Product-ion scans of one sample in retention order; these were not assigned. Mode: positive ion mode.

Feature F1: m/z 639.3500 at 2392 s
ProductMz | 353.2087 | 354.1981 | 526.2577 | 581.5223 | 582.3643 | 583.2720
Relative | 0.07 | 0.09 | 0.05 | 0.17 | 1.00 | 0.55

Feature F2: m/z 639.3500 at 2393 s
ProductMz | 353.2202 | 354.2114 | 526.2786 | 581.5331 | 582.3635 | 583.2708
Relative | 0.08 | 0.10 | 0.05 | 0.17 | 1.00 | 0.60

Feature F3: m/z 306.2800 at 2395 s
ProductMz | 95.0672 | 98.8943 | 124.1231 | 138.1252 | 152.1424 | 220.8246 | 240.9945 | 247.1893 | 249.2113 | 259.0661 | 271.2512 | 276.3388 | 278.3295 | 285.3261 | 288.2934 | 289.2337 | 290.2803 | 297.8971
Relative | 0.17 | 0.12 | 0.06 | 0.08 | 0.10 | 0.09 | 0.07 | 0.08 | 0.22 | 0.11 | 0.07 | 0.17 | 0.09 | 0.21 | 0.59 | 1.00 | 0.16 | 0.18

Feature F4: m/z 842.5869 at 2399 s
ProductMz | 277.3065 | 307.8400 | 572.5664 | 586.5494 | 601.5969 | 639.4980 | 649.2966 | 722.5847 | 779.5576 | 782.4581 | 784.5386 | 795.5756 | 798.7488 | 801.9648 | 816.2297 | 824.1025 | 824.9695 | 826.1127
Relative | 0.37 | 0.41 | 0.30 | 0.58 | 0.36 | 0.30 | 0.36 | 0.42 | 0.67 | 0.69 | 0.41 | 0.36 | 0.38 | 0.33 | 0.44 | 1.00 | 0.32 | 0.91

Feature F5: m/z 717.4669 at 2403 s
ProductMz | 191.1907 | 410.2101 | 532.2861 | 588.3973 | 644.4658 | 661.4855 | 699.5452 | 700.4628
Relative | 0.07 | 0.04 | 0.10 | 0.08 | 0.28 | 0.06 | 0.13 | 1.00

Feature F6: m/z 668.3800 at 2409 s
ProductMz | 336.1835 | 337.1870 | 510.1942 | 511.1962 | 566.2565 | 567.2593 | 622.3191 | 623.3232
Relative | 0.06 | 0.03 | 0.10 | 0.15 | 0.05 | 0.16 | 0.12 | 1.00

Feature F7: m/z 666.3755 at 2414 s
ProductMz | 271.2086 | 279.1174 | 335.1806 | 433.1583 | 453.1275 | 509.1906 | 565.2540 | 621.3170
Relative | 0.06 | 0.09 | 0.11 | 0.04 | 0.07 | 0.38 | 0.16 | 1.00

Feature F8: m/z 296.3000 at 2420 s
ProductMz | 95.0873 | 128.1452 | 135.0623 | 142.1412 | 149.1589 | 156.1091 | 163.1923 | 167.1708 | 170.2061 | 198.1943 | 212.1962 | 240.2657 | 243.2841 | 247.2504 | 261.2857 | 265.3318 | 278.2812 | 279.2985
Relative | 0.04 | 0.05 | 0.03 | 0.04 | 0.03 | 0.05 | 0.05 | 0.03 | 0.07 | 0.06 | 0.10 | 0.08 | 0.05 | 0.10 | 0.47 | 0.11 | 0.05 | 1.00

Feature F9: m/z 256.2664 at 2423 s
ProductMz | 71.0080 | 133.0364 | 144.1800 | 177.2015 | 180.0232 | 185.1043 | 199.1786 | 200.2204 | 226.1810 | 228.1499 | 237.1671 | 239.1699
Relative | 0.20 | 0.27 | 0.18 | 0.16 | 0.27 | 0.14 | 0.55 | 0.52 | 0.26 | 0.40 | 0.12 | 1.00

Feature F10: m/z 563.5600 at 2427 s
ProductMz | 227.1282 | 247.3042 | 265.2012 | 280.2978 | 282.2480 | 334.2975 | 491.4494 | 503.5548 | 507.1973 | 527.5242 | 533.2947 | 536.8614 | 545.5091 | 546.6888 | 554.8813
Relative | 0.04 | 0.04 | 0.08 | 0.04 | 1.00 | 0.05 | 0.07 | 0.04 | 0.04 | 0.03 | 0.09 | 0.03 | 0.14 | 0.04 | 0.04

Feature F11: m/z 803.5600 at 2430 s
ProductMz | 203.0731 | 204.0639 | 219.1019 | 220.0718 | 221.0652 | 387.3694 | 505.1525 | 597.3376 | 598.2577 | 618.1708 | 673.2698 | 729.2517 | 730.5333 | 747.4108 | 748.3523 | 784.7437 | 786.3362 | 787.2255
Relative | 0.11 | 0.06 | 1.00 | 0.75 | 0.21 | 0.12 | 0.04 | 0.10 | 0.05 | 0.06 | 0.06 | 0.07 | 0.13 | 0.13 | 0.06 | 0.05 | 0.72 | 0.05

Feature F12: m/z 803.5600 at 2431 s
ProductMz | 203.1481 | 219.1252 | 220.1377 | 221.1874 | 369.2800 | 387.4655 | 415.9309 | 561.5173 | 597.2966 | 617.6097 | 672.9172 | 716.6971 | 730.5438 | 745.0880 | 747.4911 | 783.8835 | 785.8538 | 786.5872
Relative | 0.07 | 1.00 | 0.95 | 0.22 | 0.10 | 0.27 | 0.09 | 0.06 | 0.07 | 0.07 | 0.07 | 0.07 | 0.18 | 0.07 | 0.11 | 0.07 | 0.21 | 0.53

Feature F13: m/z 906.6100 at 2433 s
ProductMz | 270.2635 | 337.2086 | 489.2900 | 515.3354 | 624.7959 | 625.4655 | 626.6106 | 637.4075 | 700.7085 | 702.6248 | 712.4873 | 733.5723 | 816.6550 | 821.5861 | 834.3982 | 850.3201 | 888.9740 | 890.1221
Relative | 0.06 | 0.07 | 0.05 | 0.07 | 0.10 | 0.06 | 0.12 | 1.00 | 0.13 | 0.08 | 0.08 | 0.08 | 0.07 | 0.08 | 0.07 | 0.05 | 0.27 | 0.09

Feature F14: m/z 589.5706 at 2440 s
ProductMz | 306.3024 | 308.2744 | 346.7906 | 351.3496 | 389.3571 | 400.7415 | 447.3864 | 448.1749 | 449.3757 | 459.2337 | 507.1819 | 532.3060 | 533.5010 | 542.2191 | 569.3841 | 571.6110 | 572.7538 | 573.4917
Relative | 1.00 | 0.15 | 0.11 | 0.09 | 0.09 | 0.13 | 0.11 | 0.11 | 0.11 | 0.11 | 0.14 | 0.11 | 0.17 | 0.17 | 0.09 | 0.91 | 0.16 | 0.26

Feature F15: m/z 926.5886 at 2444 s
ProductMz | 405.3612 | 496.5121 | 566.3823 | 642.7491 | 643.6239 | 683.9105 | 684.8041 | 768.9281 | 778.6649 | 813.8074 | 828.7681 | 841.6157 | 848.1986 | 868.5896 | 870.5387 | 890.8640 | 908.5869 | 909.9028
Relative | 1.00 | 0.51 | 0.42 | 0.42 | 0.78 | 0.65 | 0.55 | 0.87 | 0.49 | 0.52 | 0.40 | 0.65 | 0.44 | 0.58 | 0.46 | 0.78 | 0.86 | 0.93

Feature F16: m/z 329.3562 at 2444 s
ProductMz | 98.9853 | 116.9694 | 174.9936 | 176.9907 | 184.2081 | 185.2115 | 195.0381 | 268.2665
Relative | 1.00 | 0.04 | 0.10 | 0.04 | 0.04 | 0.03 | 0.18 | 0.11

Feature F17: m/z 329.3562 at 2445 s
ProductMz | 175.0167 | 177.0733 | 251.0346 | 252.9753 | 253.8154 | 268.3287 | 269.2330 | 273.1734 | 311.2568 | 312.2673
Relative | 0.09 | 0.05 | 0.41 | 1.00 | 0.06 | 0.11 | 0.03 | 0.04 | 0.17 | 0.04

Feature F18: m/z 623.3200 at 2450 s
ProductMz | 147.1183 | 148.1217 | 189.1654 | 190.1694 | 239.0494 | 244.9998 | 295.1121 | 296.1158 | 322.0350 | 352.1788 | 377.0960 | 378.0977 | 379.0998 | 433.1585 | 434.1614 | 435.1644 | 566.2587 | 623.3234
Relative | 0.03 | 0.02 | 0.01 | 0.01 | 0.01 | 0.03 | 0.01 | 0.01 | 0.01 | 0.01 | 0.03 | 0.03 | 0.01 | 0.14 | 0.25 | 0.11 | 0.01 | 1.00

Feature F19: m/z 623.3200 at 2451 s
ProductMz | 271.1772 | 272.1956 | 279.1250 | 336.2195 | 337.1677 | 361.1551 | 377.1233 | 378.1705 | 417.1827 | 433.2096 | 434.1938 | 435.1831 | 454.1265 | 509.3317 | 510.2770 | 511.2377 | 566.3749 | 567.3302
Relative | 0.06 | 0.08 | 0.06 | 0.09 | 0.06 | 0.10 | 0.12 | 0.10 | 0.54 | 0.57 | 0.95 | 0.25 | 0.09 | 0.07 | 0.33 | 0.39 | 0.43 | 1.00

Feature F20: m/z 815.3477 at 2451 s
ProductMz | 116.9691 | 184.0759 | 195.0379 | 311.2961 | 768.6525
Relative | 0.35 | 0.04 | 1.00 | 0.10 | 0.03

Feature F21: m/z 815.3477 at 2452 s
ProductMz | 194.9923 | 311.2374 | 312.2954 | 559.5420 | 759.5383 | 769.6027 | 794.1710 | 797.1281 | 797.7438 | 798.5754
Relative | 1.00 | 0.12 | 0.04 | 0.04 | 0.04 | 0.05 | 0.04 | 0.04 | 0.04 | 0.03

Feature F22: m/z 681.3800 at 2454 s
ProductMz | 177.0919 | 221.0575 | 251.7565 | 295.7257 | 333.8040 | 377.8275 | 385.3959 | 398.4232 | 399.8343 | 421.8244 | 531.8783 | 546.8831 | 598.1085 | 622.3035 | 650.9412 | 663.4810 | 664.4792 | 672.9915
Relative | 0.06 | 0.10 | 0.06 | 0.06 | 0.07 | 0.08 | 0.10 | 0.06 | 0.06 | 0.05 | 0.08 | 0.60 | 0.07 | 0.49 | 0.11 | 0.12 | 0.10 | 1.00

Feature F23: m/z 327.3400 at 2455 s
ProductMz | 98.9853 | 174.9939 | 215.0723 | 233.0392
Relative | 1.00 | 0.17 | 0.09 | 0.04

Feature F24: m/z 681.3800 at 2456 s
ProductMz | 221.2310 | 295.7854 | 341.3518 | 353.3299 | 355.8987 | 383.9424 | 397.3411 | 399.8850 | 538.3945 | 546.9530 | 607.0721 | 621.1680 | 622.4161 | 623.4305 | 625.4991 | 651.1621 | 663.6443 | 673.0446
Relative | 0.14 | 0.05 | 0.05 | 0.06 | 0.07 | 0.05 | 0.06 | 0.05 | 0.07 | 0.29 | 0.07 | 0.07 | 0.40 | 0.07 | 0.05 | 0.08 | 0.08 | 1.00

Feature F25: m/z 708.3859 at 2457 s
ProductMz | 607.4447 | 621.3497 | 623.3222 | 636.9429 | 663.4827 | 664.3918 | 667.2322 | 690.2952
Relative | 0.06 | 0.93 | 0.04 | 0.05 | 1.00 | 0.04 | 0.43 | 0.11

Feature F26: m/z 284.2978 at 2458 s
ProductMz | 102.1089 | 115.9854 | 121.0416 | 128.1697 | 130.1723 | 142.1523 | 149.1283 | 156.1844 | 163.1286 | 185.1031 | 195.1376 | 200.2137 | 213.2313 | 248.2454 | 249.2432 | 265.3286 | 267.1852 | 268.1596
Relative | 1.00 | 0.33 | 0.04 | 0.07 | 0.03 | 0.12 | 0.03 | 0.10 | 0.05 | 0.11 | 0.03 | 0.06 | 0.05 | 0.31 | 0.36 | 0.07 | 0.83 | 0.07

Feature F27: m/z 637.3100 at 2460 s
ProductMz | 147.1184 | 165.0329 | 239.0493 | 241.0648 | 297.1283 | 337.0270 | 353.1912 | 393.0905 | 469.1219 | 525.1832 | 525.2510 | 581.2445
Relative | 0.04 | 0.11 | 0.03 | 0.04 | 0.06 | 0.16 | 0.41 | 0.32 | 0.08 | 0.49 | 0.03 | 1.00

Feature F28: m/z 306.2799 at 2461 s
ProductMz | 95.1231 | 146.1246 | 152.1371 | 166.2079 | 177.0711 | 179.1356 | 194.1795 | 205.2375 | 209.1196 | 220.0498 | 220.9436 | 224.0429 | 246.1991 | 277.3171 | 278.0400 | 288.1188 | 289.1682 | 297.8232
Relative | 0.10 | 0.12 | 0.16 | 0.25 | 0.13 | 0.13 | 0.12 | 0.10 | 0.13 | 0.16 | 0.19 | 0.23 | 0.12 | 0.17 | 0.36 | 0.89 | 1.00 | 0.13

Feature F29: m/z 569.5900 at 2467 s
ProductMz | 284.2735 | 285.2883 | 286.3095 | 513.3196 | 551.5745 | 552.5306
Relative | 0.54 | 1.00 | 0.48 | 0.14 | 0.03 | 0.07

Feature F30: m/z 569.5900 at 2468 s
ProductMz | 284.2664 | 285.2969 | 286.2694 | 513.2107 | 551.4865 | 552.4586
Relative | 0.57 | 1.00 | 0.53 | 0.12 | 0.06 | 0.07

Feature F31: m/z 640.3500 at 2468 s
ProductMz | 133.0866 | 188.0794 | 194.8677 | 219.1750 | 232.0598 | 251.8015 | 355.1948 | 388.1952 | 395.0890 | 433.1576 | 434.1618 | 475.4849 | 527.1880 | 528.1932 | 583.2501 | 584.2543
Relative | 0.08 | 0.07 | 0.05 | 0.07 | 0.06 | 0.06 | 0.07 | 0.08 | 0.06 | 0.11 | 0.24 | 0.07 | 0.16 | 0.17 | 0.37 | 1.00

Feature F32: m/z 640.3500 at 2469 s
ProductMz | 219.1743 | 341.3074 | 388.2707 | 431.4018 | 433.2229 | 434.1871 | 492.7957 | 528.2655 | 582.3501 | 583.3377 | 584.2993 | 585.1993 | 612.6028 | 621.8723 | 622.5511 | 623.4327 | 624.2704 | 629.4384
Relative | 0.03 | 0.03 | 0.04 | 0.03 | 0.07 | 0.11 | 0.03 | 0.05 | 0.03 | 0.43 | 1.00 | 0.04 | 0.03 | 0.04 | 0.25 | 0.72 | 0.05 | 0.03

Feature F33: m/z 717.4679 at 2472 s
ProductMz | 191.0822 | 410.2167 | 532.3606 | 588.2676 | 644.3528 | 661.4617 | 698.9343 | 699.7297 | 700.4725
Relative | 0.09 | 0.03 | 0.08 | 0.04 | 0.38 | 0.05 | 0.05 | 0.15 | 1.00

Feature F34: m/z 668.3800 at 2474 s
ProductMz | 272.2116 | 279.1168 | 280.1208 | 311.2970 | 335.1800 | 336.1836 | 337.1878 | 385.2401 | 433.1577 | 434.1613 | 455.1312 | 510.1938 | 511.1957 | 566.2557 | 567.2601 | 622.3204 | 623.3227
Relative | 0.03 | 0.03 | 0.05 | 0.05 | 0.03 | 0.05 | 0.03 | 0.07 | 0.05 | 0.03 | 0.04 | 0.16 | 0.29 | 0.04 | 0.12 | 0.11 | 1.00

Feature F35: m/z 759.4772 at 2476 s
ProductMz | 184.0752 | 185.0783 | 219.1766 | 314.3082 | 476.0312 | 477.0306 | 508.0254
Relative | 0.38 | 0.04 | 0.05 | 1.00 | 0.03 | 0.03 | 0.04

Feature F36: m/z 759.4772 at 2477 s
ProductMz | 184.1521 | 217.1443 | 219.1291 | 281.0347 | 314.3263 | 428.8947 | 468.2357 | 504.1737 | 524.2937 | 525.1669 | 617.9623 | 628.4557 | 630.2514 | 640.3345 | 686.3571 | 701.6586 | 741.5081 | 742.4989
Relative | 0.15 | 0.11 | 0.30 | 0.13 | 0.39 | 0.18 | 0.38 | 0.08 | 1.00 | 0.08 | 0.11 | 0.08 | 0.71 | 0.07 | 0.27 | 0.08 | 0.22 | 0.20

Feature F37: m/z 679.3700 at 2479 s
ProductMz | 396.2250 | 413.3433 | 521.5067 | 523.4125 | 537.6349 | 588.3047 | 601.4155 | 616.6349 | 619.4124 | 621.5983 | 622.3673 | 623.3817 | 647.4030 | 648.1450 | 660.8863 | 661.6802 | 662.3765 | 670.8881
Relative | 0.30 | 0.17 | 0.33 | 0.17 | 0.18 | 1.00 | 0.23 | 0.61 | 0.27 | 0.59 | 0.25 | 0.82 | 0.34 | 0.18 | 0.42 | 0.90 | 0.22 | 0.54

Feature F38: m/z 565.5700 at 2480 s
ProductMz | 215.1441 | 271.2746 | 279.0702 | 281.2803 | 282.3520 | 284.2618 | 299.2776 | 309.3845 | 335.2542 | 453.2041 | 509.1957 | 547.6262
Relative | 0.04 | 0.10 | 0.05 | 0.08 | 0.94 | 0.46 | 0.03 | 0.13 | 0.16 | 0.05 | 1.00 | 0.04

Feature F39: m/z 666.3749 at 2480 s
ProductMz | 223.0539 | 271.2082 | 279.1172 | 335.1802 | 433.1581 | 453.1270 | 509.1901 | 565.2536 | 621.3161
Relative | 0.04 | 0.06 | 0.09 | 0.10 | 0.05 | 0.08 | 0.41 | 0.14 | 1.00

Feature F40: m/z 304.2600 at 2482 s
ProductMz | 303.2715 | 303.7733 | 304.0282 | 304.1425 | 304.1588 | 304.1771 | 304.2077 | 304.2641 | 304.3033 | 304.3144 | 304.3502 | 304.3666
Relative | 0.19 | 0.11 | 0.02 | 0.01 | 0.01 | 0.01 | 0.01 | 1.00 | 0.02 | 0.02 | 0.01 | 0.01

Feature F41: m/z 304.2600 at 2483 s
ProductMz | 121.9994 | 147.0946 | 149.1148 | 175.0331 | 205.1767 | 213.2617 | 217.2073 | 245.2654 | 246.2310 | 248.2616 | 268.2481 | 275.2509 | 276.3178 | 286.2853 | 287.2787 | 293.9865
Relative | 0.05 | 0.05 | 0.22 | 0.10 | 0.08 | 0.10 | 0.07 | 0.05 | 0.20 | 0.07 | 0.16 | 0.10 | 0.10 | 1.00 | 0.76 | 0.04

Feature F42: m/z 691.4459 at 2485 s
ProductMz | 278.2625 | 312.3250 | 406.2034 | 407.2332 | 408.2749 | 507.3112 | 528.3762 | 550.6002 | 571.4212 | 579.3295 | 631.5682 | 635.4210 | 645.7352 | 648.5435 | 649.5703 | 672.9296 | 673.9056 | 674.7793
Relative | 0.11 | 0.17 | 0.14 | 0.19 | 1.00 | 0.09 | 0.08 | 0.12 | 0.09 | 0.08 | 0.66 | 0.17 | 0.08 | 0.10 | 0.13 | 0.20 | 0.33 | 0.11

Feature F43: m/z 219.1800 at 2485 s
ProductMz | 95.0501 | 105.0458 | 141.0019 | 203.1455 | 219.1765
Relative | 0.01 | 0.01 | 0.11 | 0.01 | 1.00

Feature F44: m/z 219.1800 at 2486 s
ProductMz | 89.1101 | 95.1083 | 109.1204 | 121.1150 | 127.1069 | 135.1027 | 137.1271 | 141.0675 | 142.0609 | 145.1926 | 160.1793 | 161.1423 | 173.2019 | 174.0258 | 191.1281 | 201.2576 | 201.9170
Relative | 0.09 | 0.07 | 0.06 | 0.08 | 0.07 | 0.05 | 0.10 | 1.00 | 0.11 | 0.07 | 0.05 | 0.10 | 0.04 | 0.06 | 0.14 | 0.26 | 0.07

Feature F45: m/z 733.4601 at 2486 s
ProductMz | 135.0816 | 149.0977 | 184.0752 | 185.0794 | 191.1448
Relative | 0.12 | 0.05 | 1.00 | 0.13 | 0.71

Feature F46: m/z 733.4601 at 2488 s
ProductMz | 183.9886 | 191.1220 | 482.3529 | 586.4221 | 603.4749 | 604.3489 | 642.4905 | 660.3331 | 677.4778 | 697.8755 | 698.5730 | 715.3770 | 716.4712
Relative | 0.18 | 0.05 | 0.06 | 0.07 | 0.08 | 1.00 | 0.04 | 0.30 | 0.08 | 0.08 | 0.43 | 0.15 | 0.30

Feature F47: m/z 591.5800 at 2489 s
ProductMz | 282.2610 | 284.2548 | 291.2959 | 307.3235 | 308.2836 | 347.3803 | 420.3803 | 462.5215 | 517.6816 | 519.7342 | 531.5665 | 535.3933 | 545.4702 | 547.4960 | 555.7389 | 556.5837 | 573.5917 | 574.6341
Relative | 0.09 | 0.28 | 0.06 | 0.29 | 0.79 | 0.06 | 0.06 | 0.06 | 0.08 | 0.07 | 0.22 | 0.13 | 0.06 | 0.12 | 0.19 | 0.14 | 1.00 | 0.58

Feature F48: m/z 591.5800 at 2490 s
ProductMz | 284.3394 | 291.2429 | 306.3469 | 307.2909 | 308.3454 | 309.2947 | 310.0856 | 327.3925 | 435.4007 | 449.4532 | 450.4503 | 531.3947 | 535.3099 | 555.6685 | 556.6154 | 573.5474 | 574.5590 | 582.5152
Relative | 0.31 | 0.10 | 0.10 | 0.41 | 1.00 | 0.13 | 0.07 | 0.07 | 0.07 | 0.08 | 0.10 | 0.24 | 0.13 | 0.10 | 0.10 | 1.00 | 0.48 | 0.08

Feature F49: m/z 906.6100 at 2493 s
ProductMz | 434.1977 | 490.3823 | 533.9218 | 621.5720 | 622.5217 | 623.5739 | 635.7394 | 649.8590 | 658.5417 | 763.5543 | 805.7142 | 806.6364 | 819.2794 | 850.7214 | 877.6400 | 880.3844 | 888.3228 | 889.3910
Relative | 0.03 | 0.09 | 0.09 | 0.05 | 0.15 | 1.00 | 0.04 | 0.06 | 0.04 | 0.04 | 0.03 | 0.06 | 0.04 | 0.04 | 0.03 | 0.06 | 0.07 | 0.15

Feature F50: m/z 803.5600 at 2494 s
ProductMz | 203.1875 | 204.1897 | 219.1469 | 220.1541 | 221.1806 | 233.2162 | 291.2021 | 328.8127 | 562.3475 | 617.4263 | 618.3923 | 674.5083 | 729.6517 | 730.5845 | 747.5481 | 785.1486 | 785.9581 | 786.6968
Relative | 0.06 | 0.06 | 1.00 | 0.85 | 0.15 | 0.08 | 0.05 | 0.03 | 0.04 | 0.05 | 0.05 | 0.05 | 0.03 | 0.11 | 0.04 | 0.10 | 0.20 | 0.41

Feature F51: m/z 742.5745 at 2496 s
ProductMz | 311.3039 | 311.9647 | 443.3667 | 524.2888 | 724.9448 | 725.6165
Relative | 0.65 | 0.03 | 0.04 | 0.09 | 0.10 | 1.00

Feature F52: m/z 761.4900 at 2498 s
ProductMz | 184.0750 | 185.0786 | 219.1764 | 315.3095
Relative | 1.00 | 0.14 | 0.15 | 0.06

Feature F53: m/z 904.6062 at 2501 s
ProductMz | 313.3314 | 356.3473 | 581.6024 | 605.6884 | 621.3312 | 696.5275 | 763.5547 | 886.9475 | 887.8630 | 895.4359
Relative | 0.16 | 0.11 | 0.08 | 0.09 | 1.00 | 0.06 | 0.05 | 0.04 | 0.03 | 0.07

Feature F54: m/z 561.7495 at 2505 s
ProductMz | 135.1158 | 305.3667 | 306.2734 | 334.3355 | 422.2240 | 426.8374 | 466.3971 | 498.5642 | 501.4953 | 505.2599 | 506.3183 | 516.7366 | 526.5813 | 543.4872 | 544.6245 | 545.5346 | 551.1175 | 552.8771
Relative | 0.05 | 0.06 | 0.05 | 0.65 | 0.09 | 0.07 | 0.09 | 0.07 | 0.07 | 0.12 | 0.22 | 0.07 | 0.38 | 0.39 | 1.00 | 0.16 | 0.09 | 0.07

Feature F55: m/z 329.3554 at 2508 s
ProductMz | 98.9851 | 101.9214 | 167.8433 | 174.9941 | 195.0386 | 268.2655 | 284.2943 | 293.6987 | 294.0456
Relative | 1.00 | 0.04 | 0.03 | 0.06 | 0.09 | 0.16 | 0.07 | 0.04 | 0.03

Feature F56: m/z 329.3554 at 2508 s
ProductMz | 175.0158 | 177.0222 | 250.9987 | 252.2543 | 253.0018 | 254.0531 | 311.3050 | 312.2909
Relative | 0.14 | 0.11 | 0.46 | 0.04 | 1.00 | 0.04 | 0.15 | 0.05

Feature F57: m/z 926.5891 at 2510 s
ProductMz | 459.3322 | 508.0408 | 581.5325 | 593.3468 | 625.4719 | 631.8677 | 642.8459 | 643.6755 | 651.0508 | 656.7844 | 676.1412 | 680.3276 | 779.5458 | 806.7797 | 843.6414 | 890.8234 | 908.5233 | 909.8215
Relative | 0.20 | 0.11 | 0.11 | 0.17 | 0.23 | 0.11 | 0.18 | 1.00 | 0.13 | 0.16 | 0.19 | 0.10 | 0.15 | 0.29 | 0.15 | 0.19 | 0.47 | 0.16

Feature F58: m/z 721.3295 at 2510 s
ProductMz | 173.0974 | 184.0753 | 186.1780 | 192.0678 | 201.0933 | 248.1298 | 249.1348 | 279.1172 | 313.0857 | 369.1485 | 375.8209 | 471.1743 | 515.1690 | 577.1794 | 633.2432 | 665.2722 | 689.3253 | 721.3398
Relative | 0.29 | 0.22 | 0.06 | 0.07 | 0.30 | 0.10 | 0.08 | 0.33 | 0.18 | 0.33 | 0.07 | 1.00 | 0.11 | 0.21 | 0.25 | 0.43 | 0.11 | 0.25

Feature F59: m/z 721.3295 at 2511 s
ProductMz | 369.1591 | 471.2998 | 515.1351 | 592.3627 | 609.2166 | 633.3074 | 665.2649 | 689.5461
Relative | 0.11 | 0.03 | 0.31 | 0.04 | 0.22 | 0.06 | 1.00 | 0.06

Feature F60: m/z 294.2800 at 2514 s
ProductMz | 97.0528 | 114.1325 | 123.1253 | 125.0545 | 154.1557 | 161.0987 | 165.0967 | 170.2151 | 175.1647 | 182.1797 | 184.0915 | 198.1531 | 210.2203 | 212.1958 | 259.3190 | 276.2080 | 277.1868 | 285.2945
Relative | 0.04 | 0.04 | 0.08 | 0.03 | 0.04 | 0.03 | 0.04 | 0.09 | 0.09 | 0.13 | 0.06 | 0.05 | 0.06 | 0.05 | 0.25 | 0.38 | 1.00 | 0.03

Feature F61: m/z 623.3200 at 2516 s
ProductMz | 272.2817 | 295.1293 | 335.1947 | 336.2440 | 337.1561 | 352.1992 | 377.0837 | 378.1581 | 417.2090 | 433.1774 | 434.1585 | 435.1826 | 454.1504 | 509.3095 | 510.2571 | 511.2263 | 566.2431 | 567.3120
Relative | 0.08 | 0.07 | 0.08 | 0.09 | 0.10 | 0.07 | 0.11 | 0.14 | 0.24 | 0.66 | 1.00 | 0.27 | 0.09 | 0.09 | 0.32 | 0.35 | 0.44 | 0.91

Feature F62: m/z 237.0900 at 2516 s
ProductMz | 116.9692 | 134.9799 | 152.9906 | 195.0380
Relative | 0.94 | 0.14 | 0.05 | 1.00

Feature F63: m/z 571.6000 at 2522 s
ProductMz | 284.2877 | 285.2796 | 286.3093 | 287.2495 | 289.3326 | 365.1524 | 429.7921 | 459.2375 | 499.5069 | 508.4897 | 515.2952 | 516.4270 | 535.6329 | 536.6389 | 553.5237 | 554.4172 | 555.1119 | 563.4606
Relative | 0.21 | 0.79 | 1.00 | 0.96 | 0.04 | 0.12 | 0.05 | 0.06 | 0.04 | 0.05 | 0.41 | 0.05 | 0.07 | 0.04 | 0.24 | 0.19 | 0.09 | 0.05

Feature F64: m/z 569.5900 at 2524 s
ProductMz | 284.2954 | 285.2918 | 286.3033
Relative | 0.59 | 1.00 | 0.53

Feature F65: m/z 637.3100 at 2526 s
ProductMz | 393.0902 | 525.1849 | 581.2485 | 637.3101
Relative | 0.05 | 0.18 | 1.00 | 0.75

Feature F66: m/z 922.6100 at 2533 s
ProductMz | 427.3224 | 550.9445 | 552.6659 | 583.3445 | 609.5555 | 623.7634 | 637.4782 | 638.4267 | 639.4865 | 650.8879 | 669.1904 | 716.6359 | 721.6405 | 779.2841 | 827.7021 | 861.4521 | 904.7526 | 913.5800
Relative | 0.08 | 0.09 | 0.07 | 0.05 | 0.07 | 0.05 | 0.30 | 1.00 | 0.84 | 0.06 | 0.07 | 0.08 | 0.06 | 0.05 | 0.05 | 0.06 | 0.19 | 0.11

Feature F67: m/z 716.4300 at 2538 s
ProductMz | 151.0648 | 191.2381 | 207.0979 | 285.2395 | 410.1543 | 433.1359 | 498.3976 | 508.3467 | 510.4266 | 546.4361 | 547.4241 | 548.2909 | 575.6106 | 604.3448 | 659.5408 | 660.4850 | 698.5441 | 699.5642
Relative | 0.04 | 0.10 | 0.35 | 0.08 | 1.00 | 0.09 | 0.05 | 0.07 | 0.06 | 0.05 | 0.08 | 0.36 | 0.10 | 0.22 | 0.05 | 0.64 | 0.12 | 0.06

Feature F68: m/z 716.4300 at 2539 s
ProductMz | 151.0855 | 191.2266 | 207.1214 | 285.2740 | 410.1679 | 433.2120 | 508.3707 | 546.6216 | 547.5475 | 548.2561 | 575.6343 | 604.4065 | 659.1342 | 660.3925 | 661.3024 | 681.5679 | 698.4604 | 699.4467
Relative | 0.05 | 0.13 | 0.43 | 0.07 | 1.00 | 0.04 | 0.08 | 0.05 | 0.08 | 0.31 | 0.19 | 0.20 | 0.16 | 0.86 | 0.07 | 0.04 | 0.16 | 0.16

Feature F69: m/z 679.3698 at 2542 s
ProductMz | 197.1943 | 262.2350 | 396.3082 | 410.2643 | 422.4536 | 482.7420 | 537.3772 | 548.5605 | 579.2963 | 592.5620 | 619.3781 | 621.7311 | 623.0872 | 633.7018 | 645.6595 | 661.2703 | 662.0730 | 662.9678
Relative | 0.21 | 0.30 | 0.26 | 0.19 | 0.23 | 0.25 | 0.39 | 0.18 | 0.17 | 0.31 | 0.20 | 0.24 | 0.21 | 0.24 | 0.17 | 1.00 | 0.78 | 0.56

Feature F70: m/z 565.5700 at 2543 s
ProductMz | 215.1084 | 271.1666 | 279.1636 | 281.3302 | 282.2457 | 284.2755 | 309.2975 | 335.1156 | 453.1579 | 509.2227 | 547.4709
Relative | 0.04 | 0.08 | 0.05 | 0.11 | 0.75 | 0.45 | 0.15 | 0.13 | 0.07 | 1.00 | 0.04

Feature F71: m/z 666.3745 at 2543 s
ProductMz | 223.0541 | 271.2084 | 279.1173 | 335.1805 | 433.1586 | 453.1277 | 509.1905 | 565.2539 | 621.3167
Relative | 0.04 | 0.07 | 0.09 | 0.10 | 0.06 | 0.08 | 0.40 | 0.14 | 1.00

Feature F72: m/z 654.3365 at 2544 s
ProductMz | 99.0273 | 147.1181 | 148.1218 | 197.0049 | 255.0261 | 273.0361 | 329.1001 | 330.1033 | 353.0041 | 354.0070 | 409.0671 | 410.0702 | 485.0979 | 486.1032 | 541.1624 | 542.1660 | 597.2260 | 598.2288
Relative | 0.23 | 0.11 | 0.04 | 0.05 | 0.05 | 0.04 | 0.27 | 0.18 | 0.19 | 0.08 | 0.41 | 0.31 | 0.06 | 0.10 | 0.37 | 0.87 | 0.27 | 1.00

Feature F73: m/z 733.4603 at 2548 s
ProductMz | 184.0921 | 185.0491 | 450.2678 | 504.5501 | 510.4184 | 531.9709 | 545.2015 | 603.1088 | 604.4169 | 643.5734 | 660.4036 | 677.4596 | 684.5054 | 689.1689 | 698.5674 | 705.6859 | 715.5118 | 716.4592
Relative | 0.65 | 0.10 | 0.14 | 0.10 | 0.17 | 0.12 | 0.14 | 0.13 | 0.52 | 0.11 | 0.26 | 0.11 | 0.11 | 0.09 | 0.59 | 0.11 | 0.43 | 1.00

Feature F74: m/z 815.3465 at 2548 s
ProductMz | 116.9687 | 117.0558 | 133.0875 | 184.0747 | 195.0383 | 311.2973 | 312.3008
Relative | 0.06 | 0.14 | 0.05 | 0.19 | 0.25 | 1.00 | 0.25

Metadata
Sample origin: Mus musculus
Instrument: LTQ Orbitrap Velos
Preparation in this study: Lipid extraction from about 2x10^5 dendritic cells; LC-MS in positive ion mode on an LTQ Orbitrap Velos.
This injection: method: lipidomics, positive mode, LTQ Orbitrap Velos; material: dendritic cells; time: 0 h; treatment: untreated
Data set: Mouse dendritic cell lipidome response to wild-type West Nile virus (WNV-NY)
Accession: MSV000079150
